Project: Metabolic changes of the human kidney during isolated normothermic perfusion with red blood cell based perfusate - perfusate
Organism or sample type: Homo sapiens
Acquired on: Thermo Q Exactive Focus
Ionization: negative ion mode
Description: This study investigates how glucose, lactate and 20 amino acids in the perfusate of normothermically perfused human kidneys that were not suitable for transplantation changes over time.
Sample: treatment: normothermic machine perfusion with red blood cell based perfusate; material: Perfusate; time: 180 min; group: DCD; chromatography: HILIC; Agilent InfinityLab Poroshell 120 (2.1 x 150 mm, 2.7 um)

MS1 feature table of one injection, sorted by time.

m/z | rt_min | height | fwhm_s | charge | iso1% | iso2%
130.931 | 0.28 | 2.4e5 | 1 | - | - | -
288.075 | 0.28 | 1.9e5 | 2 | - | - | -
94.005 | 0.28 | 1.8e5 | 1 | - | - | -
196.912 | 0.28 | 1.6e5 | 1 | - | - | -
339.927 | 0.28 | 1.2e5 | 3 | - | - | -
93.034 | 0.28 | 8.9e4 | 1 | - | - | -
83.025 | 0.28 | 8.3e4 | 2 | - | - | -
297.243 | 0.28 | 6.3e4 | 1 | - | - | -
162.982 | 0.28 | 6.1e4 | 102 | - | - | -
162.893 | 0.28 | 5.8e4 | 2 | - | - | -
88.004 | 0.28 | 5.6e4 | 2 | - | - | -
156.895 | 0.28 | 4.5e4 | 1 | - | - | -
288.083 | 0.28 | 3.5e4 | 3 | - | - | -
244.961 | 0.28 | 3.2e4 | 14 | - | - | -
269.212 | 0.28 | 2.7e4 | 2 | - | - | -
257.939 | 0.28 | 2.3e5 | 2 | - | - | -
138.019 | 0.28 | 1.9e5 | 16 | - | - | -
234.820 | 0.28 | 1.8e5 | 1 | - | - | -
137.892 | 0.28 | 1.6e5 | 2 | - | - | -
183.005 | 0.28 | 1.6e5 | 1 | - | - | -
123.989 | 0.28 | 1.5e5 | 2 | - | - | -
158.912 | 0.28 | 1.3e5 | 1 | - | - | -
316.890 | 0.28 | 1.3e5 | 8 | - | - | -
160.911 | 0.28 | 1.1e5 | 1 | - | - | -
284.958 | 0.28 | 7.8e4 | 2 | - | - | -
126.031 | 0.28 | 5.9e4 | 1 | - | - | -
187.051 | 0.28 | 5.6e4 | 38 | - | - | -
259.937 | 0.28 | 5.6e4 | 2 | - | - | -
153.992 | 0.28 | 5.5e4 | 2 | - | - | -
281.983 | 0.28 | 4.5e4 | 1 | - | - | -
160.893 | 0.28 | 4.2e4 | 1 | - | - | -
138.890 | 0.28 | 4.0e4 | 2 | - | - | -
163.008 | 0.28 | 3.6e4 | 11 | - | - | -
225.870 | 0.28 | 3.2e4 | 2 | - | - | -
110.036 | 0.28 | 2.9e4 | 4 | - | - | -
221.875 | 0.29 | 2.1e5 | 2 | - | - | -
272.883 | 0.29 | 1.5e5 | 2 | 1 | 24 | -
223.872 | 0.29 | 1.3e5 | 2 | - | - | -
394.867 | 0.29 | 7.2e4 | 4 | 1 | 27 | -
247.990 | 0.29 | 6.1e4 | 3 | - | - | -
209.130 | 0.29 | 4.9e4 | 68 | - | - | -
141.067 | 0.29 | 4.7e4 | 5 | - | - | -
183.898 | 0.29 | 4.5e4 | 2 | - | - | -
185.896 | 0.29 | 3.4e4 | 2 | - | - | -
286.884 | 0.29 | 3.0e4 | 2 | - | - | -
159.887 | 0.29 | 2.8e4 | 3 | - | - | -
434.052 | 0.30 | 8.6e4 | 3 | - | - | -
136.040 | 0.30 | 8.0e4 | 3 | - | - | -
231.943 | 0.30 | 7.6e4 | 3 | - | - | -
112.040 | 0.30 | 5.8e4 | 2 | - | - | -
98.025 | 0.30 | 4.8e4 | 2 | - | - | -
109.029 | 0.30 | 4.3e4 | 2 | - | - | -
122.061 | 0.30 | 4.2e4 | 2 | - | - | -
124.040 | 0.30 | 4.1e4 | 2 | - | - | -
165.041 | 0.30 | 3.8e4 | 3 | - | - | -
153.019 | 0.30 | 3.7e4 | 3 | - | - | -
144.045 | 0.30 | 3.4e4 | 3 | - | - | -
97.041 | 0.30 | 3.3e4 | 4 | - | - | -
356.941 | 0.30 | 3.3e4 | 4 | - | - | -
141.092 | 0.30 | 3.3e4 | 2 | - | - | -
142.051 | 0.30 | 3.1e4 | 4 | - | - | -
127.040 | 0.30 | 2.9e4 | 6 | - | - | -
148.040 | 0.30 | 2.9e4 | 2 | - | - | -
139.051 | 0.30 | 2.9e4 | 6 | - | - | -
221.082 | 0.30 | 2.7e4 | 2 | - | - | -
143.035 | 0.30 | 2.7e4 | 5 | - | - | -
289.087 | 0.30 | 1.6e5 | 2 | - | - | -
227.071 | 0.30 | 1.3e5 | 2 | - | - | -
357.938 | 0.30 | 1.3e5 | 6 | 1 | 17 | -
149.061 | 0.30 | 1.2e5 | 3 | - | - | -
243.067 | 0.30 | 1.2e5 | 2 | - | - | -
397.108 | 0.30 | 1.2e5 | 2 | 1 | 23 | -
381.113 | 0.30 | 1.1e5 | 2 | - | - | -
163.040 | 0.30 | 8.4e4 | 2 | - | - | -
165.055 | 0.30 | 8.3e4 | 2 | - | - | -
149.024 | 0.30 | 7.5e4 | 2 | - | - | -
85.029 | 0.30 | 6.4e4 | 20 | - | - | -
181.014 | 0.30 | 6.2e4 | 2 | - | - | -
163.076 | 0.30 | 6.1e4 | 2 | - | - | -
177.056 | 0.30 | 5.9e4 | 2 | - | - | -
460.104 | 0.30 | 5.8e4 | 2 | - | - | -
199.076 | 0.30 | 5.8e4 | 2 | - | - | -
126.056 | 0.30 | 5.6e4 | 3 | - | - | -
150.056 | 0.30 | 5.6e4 | 2 | - | - | -
179.035 | 0.30 | 5.0e4 | 2 | - | - | -
161.061 | 0.30 | 5.0e4 | 2 | - | - | -
145.051 | 0.30 | 4.7e4 | 10 | - | - | -
201.056 | 0.30 | 4.6e4 | 2 | - | - | -
191.071 | 0.30 | 4.6e4 | 2 | - | - | -
164.072 | 0.30 | 4.5e4 | 2 | - | - | -
132.045 | 0.30 | 4.5e4 | 2 | - | - | -
211.077 | 0.30 | 4.4e4 | 2 | - | - | -
228.067 | 0.30 | 4.4e4 | 2 | - | - | -
178.051 | 0.30 | 4.1e4 | 2 | - | - | -
179.071 | 0.30 | 4.1e4 | 2 | - | - | -
122.025 | 0.30 | 3.7e4 | 5 | - | - | -
255.066 | 0.30 | 3.7e4 | 2 | - | - | -
155.046 | 0.30 | 3.6e4 | 14 | - | - | -
245.082 | 0.30 | 3.6e4 | 2 | - | - | -
239.060 | 0.30 | 3.5e4 | 3 | - | - | -
177.092 | 0.30 | 3.3e4 | 2 | - | - | -
127.076 | 0.30 | 3.2e4 | 3 | - | - | -
177.067 | 0.30 | 3.1e4 | 2 | - | - | -
131.035 | 0.30 | 3.1e4 | 5 | - | - | -
99.045 | 0.30 | 3.1e4 | 3 | - | - | -
108.022 | 0.30 | 3.0e4 | 2 | - | - | -
168.066 | 0.30 | 2.9e4 | 3 | - | - | -
164.035 | 0.30 | 2.8e4 | 3 | - | - | -
101.981 | 0.31 | 7.5e4 | 72 | - | - | -
195.114 | 0.31 | 3.3e4 | 27 | - | - | -
126.017 | 0.31 | 2.6e4 | 10 | - | - | -
183.097 | 0.32 | 7.2e4 | 72 | - | - | -
196.853 | 0.32 | 6.0e4 | 36 | - | - | -
371.055 | 0.32 | 5.6e4 | 55 | - | - | -
194.856 | 0.33 | 6.4e4 | 10 | - | - | -
214.047 | 0.34 | 4.9e4 | 73 | - | - | -
160.061 | 0.34 | 2.9e4 | 71 | - | - | -
112.001 | 0.34 | 3.8e4 | 15 | - | - | -
407.033 | 0.36 | 3.0e4 | 14 | - | - | -
152.035 | 0.36 | 1.7e5 | 29 | - | - | -
151.043 | 0.37 | 4.3e4 | 58 | - | - | -
87.045 | 0.38 | 2.3e5 | 44 | - | - | -
101.061 | 0.39 | 2.1e5 | 72 | 1 | 5 | -
196.903 | 0.39 | 9.0e4 | 71 | - | - | -
74.033 | 0.39 | 5.0e4 | 84 | - | - | -
192.911 | 0.40 | 1.2e5 | 72 | - | - | -
156.921 | 0.40 | 3.3e4 | 70 | - | - | -
125.900 | 0.43 | 4.3e4 | 7 | - | - | -
156.005 | 0.49 | 9.3e4 | 84 | - | - | -
125.900 | 0.56 | 3.9e4 | 12 | - | - | -
157.006 | 0.60 | 4.8e4 | 72 | - | - | -
276.931 | 0.74 | 5.9e4 | 69 | - | - | -
125.900 | 0.76 | 3.1e4 | 4 | - | - | -
224.104 | 0.80 | 3.0e4 | 70 | - | - | -
157.976 | 0.82 | 4.2e4 | 58 | - | - | -
125.900 | 0.84 | 3.8e4 | 12 | - | - | -
142.996 | 0.99 | 3.0e4 | 71 | - | - | -
178.963 | 1.00 | 3.3e4 | 68 | - | - | -
304.078 | 1.01 | 3.7e4 | 60 | - | - | -
134.080 | 1.01 | 3.5e4 | 70 | - | - | -
433.141 | 1.02 | 5.2e4 | 4 | 1 | 21 | -
138.987 | 1.02 | 2.7e4 | 70 | - | - | -
125.900 | 1.03 | 2.9e4 | 8 | - | - | -
200.020 | 1.04 | 9.4e4 | 4 | - | - | -
194.940 | 1.05 | 3.1e4 | 69 | - | - | -
158.956 | 1.06 | 8.5e4 | 74 | - | - | -
259.028 | 1.07 | 5.8e4 | 3 | - | - | -
125.900 | 1.07 | 3.0e4 | 15 | - | - | -
192.078 | 1.09 | 4.5e4 | 72 | - | - | -
222.077 | 1.09 | 3.8e4 | 4 | - | - | -
197.020 | 1.09 | 2.8e4 | 8 | - | - | -
293.179 | 1.09 | 1.5e5 | 3 | 1 | 14 | -
204.981 | 1.09 | 3.1e4 | 3 | - | - | -
309.174 | 1.11 | 5.7e4 | 5 | - | - | -
188.986 | 1.11 | 1.3e5 | 4 | - | - | -
206.929 | 1.11 | 4.1e4 | 3 | - | - | -
353.200 | 1.11 | 3.2e4 | 4 | - | - | -
183.005 | 1.14 | 6.3e4 | 4 | - | - | -
156.912 | 1.14 | 3.5e4 | 68 | - | - | -
176.983 | 1.15 | 1.3e5 | 86 | - | - | -
190.859 | 1.15 | 2.9e4 | 54 | - | - | -
297.153 | 1.16 | 1.9e5 | 4 | 1 | 16 | -
210.088 | 1.16 | 1.5e5 | 73 | - | - | -
182.009 | 1.16 | 6.8e4 | 4 | - | - | -
215.138 | 1.16 | 4.4e4 | 73 | - | - | -
367.158 | 1.17 | 8.9e4 | 3 | 1 | 22 | -
250.145 | 1.17 | 7.4e4 | 25 | 1 | 16 | -
369.174 | 1.18 | 7.1e4 | 5 | - | - | -
344.037 | 1.18 | 4.3e4 | 70 | - | - | -
315.136 | 1.18 | 3.4e4 | 3 | - | - | -
295.097 | 1.20 | 4.9e4 | 4 | - | - | -
181.917 | 1.20 | 2.9e4 | 4 | - | - | -
179.918 | 1.20 | 7.9e4 | 4 | - | - | -
96.986 | 1.20 | 7.5e4 | 4 | - | - | -
178.880 | 1.20 | 6.5e4 | 3 | - | - | -
146.908 | 1.20 | 5.5e4 | 4 | - | - | -
695.310 | 1.22 | 2.1e5 | 18 | 1 | 36 | 7
238.077 | 1.23 | 2.1e5 | 5 | - | - | -
91.022 | 1.23 | 9.5e4 | 2 | - | - | -
371.120 | 1.24 | 6.7e4 | 16 | 1 | 23 | -
241.145 | 1.24 | 3.3e4 | 5 | - | - | -
126.905 | 1.24 | 6.2e4 | 33 | - | - | -
163.061 | 1.24 | 2.7e4 | 12 | - | - | -
415.146 | 1.25 | 3.5e4 | 16 | - | - | -
431.087 | 1.26 | 2.4e5 | 16 | 1 | 33 | -
447.082 | 1.26 | 4.7e4 | 15 | - | - | -
238.579 | 1.26 | 4.2e4 | 5 | - | - | -
357.068 | 1.26 | 5.9e4 | 16 | - | - | -
388.155 | 1.26 | 4.6e4 | 4 | - | - | -
168.037 | 1.26 | 2.7e4 | 7 | - | - | -
222.113 | 1.26 | 2.7e4 | 3 | - | - | -
140.986 | 1.27 | 6.4e4 | 73 | - | - | -
367.212 | 1.28 | 1.2e5 | 6 | 1 | 19 | -
173.987 | 1.28 | 2.8e4 | 3 | - | - | -
316.074 | 1.29 | 1.1e5 | 6 | - | - | -
373.099 | 1.29 | 6.2e4 | 4 | - | - | -
359.084 | 1.29 | 6.0e4 | 3 | - | - | -
253.075 | 1.29 | 4.3e4 | 16 | - | - | -
194.082 | 1.29 | 3.4e4 | 12 | - | - | -
219.139 | 1.29 | 3.0e4 | 4 | - | - | -
222.107 | 1.29 | 2.9e4 | 70 | - | - | -
396.348 | 1.29 | 1.1e5 | 12 | - | - | -
246.008 | 1.29 | 7.5e4 | 4 | - | - | -
239.024 | 1.29 | 4.7e4 | 3 | - | - | -
242.176 | 1.29 | 3.2e4 | 11 | - | - | -
376.074 | 1.29 | 2.7e4 | 5 | - | - | -
526.090 | 1.29 | 2.6e4 | 6 | - | - | -
210.125 | 1.29 | 2.6e4 | 68 | - | - | -
211.134 | 1.30 | 8.1e4 | 6 | - | - | -
96.986 | 1.30 | 7.3e4 | 4 | - | - | -
452.072 | 1.30 | 5.2e4 | 5 | - | - | -
317.071 | 1.30 | 4.1e4 | 4 | - | - | -
156.012 | 1.30 | 3.9e4 | 71 | - | - | -
174.986 | 1.31 | 2.9e4 | 5 | - | - | -
207.103 | 1.31 | 1.3e5 | 3 | - | - | -
417.322 | 1.31 | 1.1e5 | 13 | - | - | -
163.113 | 1.31 | 3.2e4 | 18 | - | - | -
299.081 | 1.32 | 2.3e5 | 5 | - | - | -
300.080 | 1.32 | 3.0e4 | 4 | - | - | -
237.150 | 1.32 | 3.0e4 | 8 | - | - | -
397.352 | 1.32 | 2.8e4 | 10 | - | - | -
285.207 | 1.32 | 1.2e5 | 5 | 1 | 16 | -
285.065 | 1.32 | 7.4e4 | 5 | - | - | -
205.087 | 1.32 | 3.8e4 | 3 | - | - | -
389.290 | 1.33 | 1.7e5 | 12 | 1 | 23 | -
143.008 | 1.33 | 5.4e4 | 12 | - | - | -
179.071 | 1.33 | 3.6e4 | 8 | - | - | -
141.011 | 1.34 | 1.6e5 | 11 | - | - | -
378.053 | 1.34 | 4.1e4 | 3 | - | - | -
528.070 | 1.34 | 3.5e4 | 5 | - | - | -
153.103 | 1.36 | 1.3e5 | 9 | - | - | -
213.124 | 1.36 | 8.7e4 | 7 | - | - | -
156.103 | 1.37 | 3.1e4 | 12 | - | - | -
151.040 | 1.38 | 2.3e5 | 13 | 1 | 9 | -
254.961 | 1.38 | 3.0e4 | 52 | - | - | -
250.054 | 1.39 | 1.2e5 | 3 | - | - | -
445.200 | 1.39 | 3.7e4 | 4 | - | - | -
158.061 | 1.39 | 2.7e4 | 8 | - | - | -
331.264 | 1.40 | 9.3e4 | 7 | 1 | 25 | -
226.061 | 1.41 | 2.0e5 | 6 | 1 | 16 | -
96.986 | 1.41 | 8.4e4 | 21 | - | - | -
161.935 | 1.41 | 4.2e4 | 17 | - | - | -
211.046 | 1.41 | 1.0e5 | 7 | - | - | -
119.976 | 1.41 | 2.8e4 | 13 | - | - | -
156.057 | 1.41 | 2.6e4 | 59 | - | - | -
221.104 | 1.42 | 2.2e5 | 73 | - | - | -
329.248 | 1.42 | 1.0e5 | 6 | - | - | -
207.945 | 1.42 | 2.6e4 | 53 | - | - | -
395.244 | 1.43 | 4.6e4 | 6 | - | - | -
381.374 | 1.43 | 4.5e4 | 8 | - | - | -
367.358 | 1.43 | 4.1e4 | 5 | - | - | -
232.059 | 1.43 | 3.8e4 | 4 | - | - | -
215.074 | 1.43 | 3.2e4 | 4 | - | - | -
307.264 | 1.43 | 1.9e5 | 5 | - | - | -
146.025 | 1.43 | 8.9e4 | 74 | - | - | -
312.299 | 1.43 | 5.3e4 | 4 | - | - | -
337.311 | 1.43 | 4.2e4 | 4 | - | - | -
189.861 | 1.43 | 3.7e4 | 15 | - | - | -
367.158 | 1.43 | 3.0e4 | 11 | - | - | -
171.831 | 1.44 | 6.4e4 | 69 | - | - | -
397.368 | 1.44 | 5.9e4 | 4 | - | - | -
161.072 | 1.44 | 4.3e4 | 56 | - | - | -
365.342 | 1.44 | 2.6e4 | 4 | - | - | -
91.022 | 1.45 | 1.7e5 | 3 | - | - | -
230.997 | 1.45 | 9.2e4 | 14 | - | - | -
198.954 | 1.45 | 4.0e4 | 69 | - | - | -
311.295 | 1.45 | 2.1e5 | 5 | - | - | -
169.050 | 1.45 | 1.0e5 | 16 | - | - | -
373.063 | 1.45 | 9.3e4 | 16 | - | - | -
119.061 | 1.45 | 8.3e4 | 75 | - | - | -
363.251 | 1.45 | 8.2e4 | 5 | - | - | -
242.038 | 1.45 | 8.1e4 | 6 | - | - | -
330.919 | 1.45 | 5.8e4 | 69 | - | - | -
194.093 | 1.45 | 5.7e4 | 76 | - | - | -
344.244 | 1.45 | 5.2e4 | 4 | - | - | -
139.016 | 1.45 | 4.7e4 | 6 | - | - | -
130.957 | 1.45 | 4.3e4 | 70 | - | - | -
234.158 | 1.45 | 3.0e4 | 15 | - | - | -
172.991 | 1.46 | 2.2e5 | 11 | - | - | -
301.217 | 1.46 | 2.0e5 | 4 | 1 | 23 | -
445.085 | 1.46 | 1.9e5 | 17 | - | - | -
329.269 | 1.46 | 1.7e5 | 4 | - | - | -
345.281 | 1.46 | 1.6e5 | 3 | - | - | -
144.045 | 1.46 | 1.3e5 | 11 | - | - | -
169.834 | 1.46 | 1.2e5 | 70 | - | - | -
365.267 | 1.46 | 9.4e4 | 5 | - | - | -
295.264 | 1.46 | 8.7e4 | 5 | - | - | -
375.221 | 1.46 | 8.3e4 | 3 | - | - | -
411.384 | 1.46 | 8.1e4 | 6 | - | - | -
297.280 | 1.46 | 7.8e4 | 4 | - | - | -
260.023 | 1.46 | 7.7e4 | 2 | - | - | -
319.152 | 1.46 | 7.2e4 | 31 | - | - | -
216.880 | 1.46 | 7.2e4 | 66 | - | - | -
246.075 | 1.46 | 6.9e4 | 2 | - | - | -
318.228 | 1.46 | 6.6e4 | 4 | - | - | -
449.312 | 1.46 | 6.5e4 | 3 | - | - | -
150.075 | 1.46 | 6.4e4 | 7 | - | - | -
447.296 | 1.46 | 6.0e4 | 3 | - | - | -
344.287 | 1.46 | 5.8e4 | 3 | - | - | -
565.520 | 1.46 | 5.7e4 | 3 | - | - | -
180.078 | 1.46 | 5.7e4 | 74 | - | - | -
376.074 | 1.46 | 4.6e4 | 4 | - | - | -
203.002 | 1.46 | 4.6e4 | 6 | - | - | -
383.189 | 1.46 | 4.5e4 | 2 | - | - | -
151.006 | 1.46 | 4.4e4 | 6 | - | - | -
308.267 | 1.46 | 4.3e4 | 4 | - | - | -
353.013 | 1.46 | 4.0e4 | 2 | - | - | -
395.389 | 1.46 | 3.7e4 | 8 | - | - | -
567.536 | 1.46 | 3.4e4 | 2 | - | - | -
305.239 | 1.46 | 3.4e4 | 4 | - | - | -
180.957 | 1.46 | 3.2e4 | 52 | - | - | -
365.231 | 1.46 | 3.2e4 | 2 | - | - | -
267.233 | 1.47 | 1.8e5 | 3 | - | - | -
341.269 | 1.47 | 1.4e5 | 5 | 1 | 32 | 72
119.947 | 1.47 | 9.2e4 | 70 | - | - | -
239.024 | 1.47 | 9.1e4 | 7 | - | - | -
246.008 | 1.47 | 7.1e4 | 7 | - | - | -
212.002 | 1.47 | 7.1e4 | 3 | - | - | -
267.055 | 1.47 | 6.1e4 | 17 | - | - | -
450.093 | 1.47 | 4.8e4 | 5 | - | - | -
270.088 | 1.47 | 4.6e4 | 33 | - | - | -
191.108 | 1.47 | 4.6e4 | 31 | - | - | -
145.077 | 1.47 | 1.4e5 | 74 | - | - | -
167.837 | 1.47 | 1.1e5 | 70 | - | - | -
207.102 | 1.47 | 1.0e5 | 4 | - | - | -
188.986 | 1.47 | 1.0e5 | 16 | - | - | -
125.061 | 1.47 | 8.2e4 | 12 | - | - | -
539.505 | 1.47 | 7.9e4 | 2 | - | - | -
181.036 | 1.47 | 7.9e4 | 5 | - | - | -
454.052 | 1.47 | 7.5e4 | 7 | - | - | -
218.876 | 1.47 | 4.4e4 | 47 | - | - | -
301.023 | 1.48 | 2.3e5 | 3 | - | - | -
301.238 | 1.48 | 2.0e5 | 3 | - | - | -
380.032 | 1.48 | 2.0e5 | 3 | - | - | -
359.047 | 1.48 | 1.9e5 | 7 | - | - | -
375.024 | 1.48 | 1.8e5 | 3 | - | - | -
233.155 | 1.48 | 1.6e5 | 33 | - | - | -
337.236 | 1.48 | 1.4e5 | 3 | - | - | -
301.060 | 1.48 | 1.2e5 | 5 | - | - | -
421.281 | 1.48 | 1.0e5 | 2 | - | - | -
433.012 | 1.48 | 1.0e5 | 3 | - | - | -
187.097 | 1.48 | 9.9e4 | 3 | - | - | -
449.043 | 1.48 | 8.5e4 | 3 | - | - | -
521.083 | 1.48 | 8.3e4 | 4 | - | - | -
239.202 | 1.48 | 8.3e4 | 1 | - | - | -
446.085 | 1.48 | 8.1e4 | 18 | - | - | -
175.124 | 1.48 | 7.5e4 | 74 | - | - | -
431.032 | 1.48 | 7.4e4 | 3 | - | - | -
235.120 | 1.48 | 6.9e4 | 74 | - | - | -
389.093 | 1.48 | 6.4e4 | 4 | - | - | -
355.158 | 1.48 | 6.4e4 | 2 | - | - | -
359.083 | 1.48 | 5.7e4 | 5 | - | - | -
131.061 | 1.48 | 5.7e4 | 74 | - | - | -
295.097 | 1.48 | 5.4e4 | 9 | - | - | -
439.379 | 1.48 | 5.4e4 | 4 | - | - | -
320.029 | 1.48 | 5.1e4 | 3 | - | - | -
191.046 | 1.48 | 4.0e4 | 3 | - | - | -
387.097 | 1.48 | 2.0e5 | 3 | - | - | -
420.419 | 1.48 | 1.9e5 | 2 | - | - | -
389.076 | 1.48 | 1.8e5 | 5 | 1 | 38 | 42
349.352 | 1.48 | 1.6e5 | 2 | - | - | -
357.013 | 1.48 | 1.5e5 | 2 | - | - | -
138.019 | 1.48 | 1.4e5 | 24 | - | - | -
241.144 | 1.48 | 1.4e5 | 5 | - | - | -
538.643 | 1.48 | 1.0e5 | 2 | - | - | -
249.186 | 1.48 | 9.8e4 | 2 | - | - | -
377.003 | 1.48 | 9.3e4 | 3 | - | - | -
178.880 | 1.48 | 9.0e4 | 5 | - | - | -
358.992 | 1.48 | 8.2e4 | 2 | - | - | -
494.438 | 1.48 | 8.2e4 | 1 | - | - | -
536.627 | 1.48 | 8.1e4 | 2 | - | - | -
270.399 | 1.48 | 6.6e4 | 2 | - | - | -
282.994 | 1.48 | 5.2e4 | 3 | - | - | -
463.095 | 1.48 | 5.1e4 | 4 | - | - | -
397.332 | 1.48 | 4.9e4 | 6 | - | - | -
118.005 | 1.48 | 4.8e4 | 49 | - | - | -
433.102 | 1.48 | 4.5e4 | 6 | - | - | -
248.080 | 1.49 | 2.4e5 | 2 | - | - | -
91.022 | 1.49 | 2.3e5 | 4 | - | - | -
301.006 | 1.49 | 2.3e5 | 3 | - | - | -
539.432 | 1.49 | 2.2e5 | 2 | 1 | 46 | -
508.743 | 1.49 | 2.1e5 | 1 | - | - | -
447.348 | 1.49 | 2.0e5 | 2 | 1 | 28 | -
385.093 | 1.49 | 2.0e5 | 2 | - | - | -
311.223 | 1.49 | 1.9e5 | 2 | - | - | -
537.416 | 1.49 | 1.8e5 | 2 | 1 | 32 | -
226.007 | 1.49 | 1.8e5 | 4 | - | - | -
449.364 | 1.49 | 1.7e5 | 2 | - | - | -
465.359 | 1.49 | 1.7e5 | 2 | - | - | -
236.106 | 1.49 | 1.7e5 | 1 | - | - | -
309.171 | 1.49 | 1.6e5 | 2 | - | - | -
313.238 | 1.49 | 1.4e5 | 2 | - | - | -
299.370 | 1.49 | 1.3e5 | 2 | - | - | -
213.150 | 1.49 | 1.3e5 | 2 | - | - | -
169.123 | 1.49 | 1.3e5 | 2 | - | - | -
519.406 | 1.49 | 1.3e5 | 2 | - | - | -
312.379 | 1.49 | 1.2e5 | 2 | - | - | -
183.139 | 1.49 | 1.2e5 | 2 | - | - | -
591.463 | 1.49 | 1.2e5 | 2 | - | - | -
353.161 | 1.49 | 1.2e5 | 2 | - | - | -
